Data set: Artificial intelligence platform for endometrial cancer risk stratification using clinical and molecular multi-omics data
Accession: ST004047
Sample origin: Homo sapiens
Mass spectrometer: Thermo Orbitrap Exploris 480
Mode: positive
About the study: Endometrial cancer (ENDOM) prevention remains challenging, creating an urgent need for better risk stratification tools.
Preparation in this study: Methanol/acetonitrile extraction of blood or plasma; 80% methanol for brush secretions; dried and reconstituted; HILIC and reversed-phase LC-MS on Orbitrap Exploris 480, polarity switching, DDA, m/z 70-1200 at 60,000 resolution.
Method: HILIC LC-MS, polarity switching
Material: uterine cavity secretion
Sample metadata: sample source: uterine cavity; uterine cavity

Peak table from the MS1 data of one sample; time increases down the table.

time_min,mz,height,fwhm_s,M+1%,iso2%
1.69,849.059,6.4e5,6,-,-
1.69,185.077,6.3e5,17,-,-
1.69,312.362,5.1e5,5,-,-
1.69,754.574,4.8e5,19,-,-
1.69,191.082,3.9e5,24,-,-
1.70,741.518,2.1e6,25,83,-
1.70,168.113,8.3e5,11,-,-
1.70,696.974,6.6e5,15,-,-
1.70,543.398,5.7e5,21,-,-
1.70,78.388,4.5e5,17,-,-
1.70,499.372,4.4e5,3,-,-
1.72,89.395,4.9e5,16,-,-
1.72,163.050,4.1e5,4,-,-
1.73,604.354,1.1e6,24,-,-
1.73,792.550,1.1e6,15,-,-
1.73,87.176,1.1e6,9,-,-
1.73,729.004,8.7e5,17,-,-
1.73,97.076,7.8e5,16,-,-
1.74,84.081,4.5e6,3,-,-
1.74,503.306,2.2e6,15,23,-
1.74,760.507,6.2e5,22,87,-
1.74,626.522,5.7e5,21,-,-
1.74,195.644,4.1e5,15,-,-
1.74,227.177,3.9e5,8,-,-
1.75,430.265,9.6e5,22,-,-
1.75,791.540,7.9e5,11,-,-
1.75,745.478,5.3e5,11,-,-
1.76,129.102,1.3e6,19,-,-
1.76,85.028,6.4e5,13,-,-
1.76,788.520,6.3e5,11,-,-
1.76,818.510,5.8e5,14,-,-
1.76,154.086,5.6e5,27,-,-
1.76,591.359,5.2e5,15,-,-
1.76,122.071,4.2e5,9,-,-
1.76,302.306,4.1e5,13,-,-
1.77,81.045,3.7e6,37,-,-
1.77,174.066,1.9e6,64,-,-
1.77,340.259,7.5e5,17,-,-
1.77,113.071,6.3e5,17,-,-
1.77,408.270,4.9e5,10,-,-
1.77,279.094,4.6e5,47,-,-
1.77,101.071,3.9e5,27,-,-
1.78,821.528,3.7e6,16,-,-
1.78,307.223,1.1e6,39,-,-
1.78,284.331,1.0e6,5,-,-
1.78,838.066,8.9e5,14,67,-
1.78,474.291,7.7e5,31,-,-
1.78,86.729,6.9e5,13,-,-
1.78,707.962,5.9e5,19,-,-
1.78,803.539,4.3e5,11,-,-
1.78,95.060,4.1e5,10,-,-
1.79,742.574,2.9e6,15,50,-
1.79,169.134,1.3e6,82,-,-
1.79,320.295,1.2e6,9,24,-
1.79,794.566,7.0e5,15,-,-
1.79,633.255,4.7e5,5,-,-
1.80,767.541,1.3e6,14,-,-
1.80,200.237,5.3e5,8,-,-
1.80,773.625,4.7e5,15,-,-
1.82,339.130,6.1e5,18,-,-
1.82,122.081,5.9e5,35,-,-
1.82,115.050,4.3e5,12,-,-
1.82,162.055,4.2e5,17,-,-
1.82,344.228,4.2e5,5,-,-
1.82,361.112,3.9e5,13,-,-
1.83,564.388,1.2e6,14,110,-
1.83,587.213,5.1e5,10,-,-
1.83,160.097,4.8e5,10,-,-
1.83,382.441,4.4e5,9,-,-
1.83,377.086,4.4e5,13,-,-
1.84,87.177,2.8e6,5,-,-
1.84,765.525,1.6e6,11,-,-
1.84,490.459,1.0e6,13,-,-
1.85,766.536,2.5e6,17,-,-
1.85,137.046,1.1e6,15,-,-
1.85,798.598,9.6e5,9,-,-
1.85,837.566,9.4e5,16,-,-
1.85,128.071,4.1e5,9,-,-
1.86,770.601,3.4e6,25,43,-
1.86,768.551,3.1e6,15,47,-
1.86,186.222,1.8e6,12,15,-
1.86,625.518,1.5e6,19,-,-
1.86,491.011,1.0e6,9,95,-
1.86,624.506,7.9e5,9,-,-
1.86,802.535,7.5e5,19,-,-
1.86,786.504,6.9e5,13,-,-
1.86,515.365,5.9e5,16,-,-
1.86,588.407,4.2e5,9,-,-
1.87,764.522,3.2e6,14,-,-
1.87,327.381,1.2e6,11,-,-
1.87,256.300,6.4e5,4,-,-
1.87,441.831,5.5e5,11,-,-
1.87,293.100,5.0e5,15,-,-
1.87,871.072,4.8e5,15,-,-
1.88,648.380,1.5e6,17,30,-
1.88,541.450,3.9e5,9,-,-
1.88,730.478,3.8e5,5,-,-
1.89,577.482,9.9e5,14,42,-
1.89,84.286,9.0e5,5,-,-
1.89,617.474,4.1e5,14,-,-
1.90,326.378,4.5e6,14,-,-
1.90,822.539,4.0e6,17,-,-
1.90,87.401,2.0e6,17,-,-
1.90,623.503,1.7e6,13,-,-
1.90,764.030,1.1e6,17,-,-
1.90,825.557,9.1e5,15,-,-
1.90,779.540,5.6e5,30,-,-
1.90,762.505,4.7e5,15,-,-
1.90,740.559,3.8e5,14,-,-
1.90,747.492,3.8e5,13,-,-
1.91,87.177,4.7e6,12,-,-
1.91,87.288,2.5e6,15,-,-
1.91,599.503,1.4e6,16,53,-
1.91,87.512,1.1e6,15,-,-
1.91,277.216,5.4e5,13,-,-
1.93,167.093,8.5e5,14,-,-
1.93,870.570,5.6e5,9,-,-
1.94,754.537,3.1e6,15,-,-
1.94,823.543,2.1e6,13,-,-
1.94,547.332,1.2e6,17,34,-
1.94,559.472,1.0e6,11,-,-
1.94,208.118,6.1e5,17,-,-
1.94,310.201,4.7e5,25,-,-
1.95,518.317,5.8e5,21,-,-
1.95,195.076,4.1e5,14,-,-
1.96,763.529,1.2e6,19,-,-
1.96,372.243,5.8e5,6,-,-
1.96,149.071,4.1e5,44,-,-
1.97,740.522,2.4e6,14,-,-
1.97,526.395,2.3e6,13,39,-
1.97,824.550,2.1e6,12,-,-
1.97,569.314,7.9e5,12,-,-
1.97,860.080,6.9e5,11,-,-
1.97,826.561,6.4e5,7,-,-
1.97,106.040,4.6e5,32,-,-
1.98,162.066,9.7e5,54,-,-
1.98,136.940,4.2e5,10,-,-
1.98,122.071,3.9e5,9,-,-
1.99,521.419,4.1e5,11,-,-
2.00,770.566,1.2e6,17,-,-
2.00,84.621,6.5e5,5,-,-
2.00,130.065,5.6e5,53,-,-
2.00,629.545,4.3e5,15,-,-
2.00,775.603,3.9e5,11,-,-
2.01,266.173,2.5e6,9,18,-
2.01,84.510,1.8e6,5,-,-
2.01,505.687,1.2e6,22,-,-
2.01,566.364,7.8e5,13,-,-
2.01,181.178,6.2e5,11,-,-
2.01,113.035,5.2e5,25,-,-
2.01,95.086,5.1e5,13,-,-
2.02,242.284,2.1e6,12,-,-
2.02,181.159,1.4e6,8,-,-
2.02,163.148,1.3e6,10,-,-
2.02,515.030,5.6e5,12,-,-
2.02,838.562,5.1e5,7,-,-
2.02,476.842,4.1e5,8,-,-
2.02,327.201,3.8e5,10,-,-
2.04,198.185,4.3e6,10,-,-
2.04,771.571,7.1e5,14,-,-
2.04,209.154,4.7e5,8,-,-
2.04,635.384,4.4e5,16,-,-
2.04,348.163,3.8e5,13,-,-
2.05,750.014,3.0e6,21,54,-
2.05,772.583,3.0e6,14,43,28
2.05,208.170,2.2e6,74,-,-
2.05,746.605,1.5e6,14,-,-
2.05,342.212,9.2e5,25,-,-
2.05,181.097,6.0e5,16,-,-
2.05,118.086,5.0e5,52,-,-
2.05,430.282,4.3e5,11,-,-
2.06,180.175,4.1e6,10,-,-
2.06,744.590,2.5e6,15,-,-
2.06,506.021,1.0e6,17,-,-
2.06,173.133,9.1e5,7,-,-
2.06,81.070,4.8e5,12,-,-
2.06,452.374,4.2e5,25,-,-
2.06,226.038,4.0e5,6,-,-
2.07,244.191,4.1e6,9,16,-
2.07,84.510,2.4e6,3,-,-
2.07,199.189,7.5e5,9,-,-
2.07,783.021,6.2e5,27,-,-
2.07,243.288,5.4e5,4,-,-
2.07,114.091,5.1e5,18,-,-
2.07,640.410,4.5e5,21,-,-
2.08,749.513,3.7e6,22,44,-
2.08,130.061,1.2e6,13,-,-
2.08,173.067,1.1e6,18,-,-
2.08,579.064,1.0e6,18,114,-
2.08,500.012,8.8e5,3,61,-
2.08,601.518,7.6e5,15,-,-
2.08,87.055,6.4e5,11,-,-
2.08,603.535,4.2e5,17,-,-
2.09,332.331,1.0e6,10,-,-
2.09,506.356,6.4e5,9,-,-
2.09,717.559,5.5e5,5,-,-
2.09,610.392,5.4e5,15,-,-
2.09,96.081,4.8e5,15,-,-
2.10,84.510,2.4e6,9,-,-
2.10,745.593,1.5e6,13,-,-
